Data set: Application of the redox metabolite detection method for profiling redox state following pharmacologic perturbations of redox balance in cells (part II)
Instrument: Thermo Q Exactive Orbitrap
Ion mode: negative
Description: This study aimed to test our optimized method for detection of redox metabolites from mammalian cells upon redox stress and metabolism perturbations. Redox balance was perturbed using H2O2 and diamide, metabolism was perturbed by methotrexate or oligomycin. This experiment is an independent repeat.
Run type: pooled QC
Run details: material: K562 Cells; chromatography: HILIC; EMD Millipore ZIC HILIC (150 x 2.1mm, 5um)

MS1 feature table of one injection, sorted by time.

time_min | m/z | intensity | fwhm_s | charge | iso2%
8.65 | 338.046 | 6.0e4 | 6 | - | -
8.65 | 607.135 | 5.7e4 | 9 | - | -
8.67 | 355.053 | 3.0e5 | 12 | 1 | -
8.67 | 364.119 | 1.2e5 | 7 | - | -
8.67 | 574.095 | 1.1e5 | 10 | 1 | -
8.69 | 195.811 | 4.9e5 | 28 | - | -
8.69 | 439.149 | 4.6e5 | 12 | 1 | -
8.69 | 305.052 | 3.6e5 | 12 | 1 | -
8.69 | 228.065 | 3.6e5 | 14 | - | -
8.69 | 74.025 | 3.0e5 | 13 | - | -
8.69 | 298.115 | 2.9e5 | 14 | 1 | -
8.69 | 549.175 | 2.3e5 | 10 | 1 | 21
8.69 | 207.034 | 2.1e5 | 43 | - | -
8.69 | 397.080 | 2.1e5 | 16 | 1 | -
8.69 | 396.096 | 1.9e5 | 28 | - | -
8.69 | 194.050 | 1.8e5 | 15 | - | -
8.69 | 481.101 | 1.1e5 | 6 | - | -
8.69 | 483.098 | 1.1e5 | 6 | - | -
8.69 | 366.058 | 9.1e4 | 9 | - | -
8.69 | 277.057 | 8.6e4 | 9 | - | -
8.69 | 371.020 | 7.2e4 | 19 | - | -
8.69 | 239.963 | 7.2e4 | 4 | - | -
8.69 | 565.203 | 7.0e4 | 9 | - | -
8.69 | 245.959 | 5.9e4 | 6 | - | -
8.69 | 371.048 | 5.9e4 | 6 | - | -
8.69 | 355.068 | 5.9e4 | 11 | - | -
8.72 | 448.123 | 1.7e5 | 14 | - | -
8.72 | 249.109 | 1.2e5 | 11 | - | -
8.72 | 423.142 | 1.2e5 | 10 | - | -
8.72 | 118.005 | 1.0e5 | 26 | - | -
8.72 | 230.067 | 6.0e4 | 6 | - | -
8.72 | 239.140 | 5.8e4 | 6 | - | -
8.74 | 554.213 | 4.6e5 | 9 | 1 | 28
8.74 | 680.249 | 2.0e5 | 9 | 1 | 45
8.76 | 664.120 | 8.2e5 | 14 | 1 | 5
8.76 | 328.117 | 7.9e5 | 13 | 1 | -
8.76 | 166.039 | 5.1e5 | 13 | - | -
8.76 | 288.120 | 4.9e5 | 12 | 1 | -
8.76 | 243.083 | 3.2e5 | 13 | - | -
8.76 | 316.117 | 3.1e5 | 11 | - | -
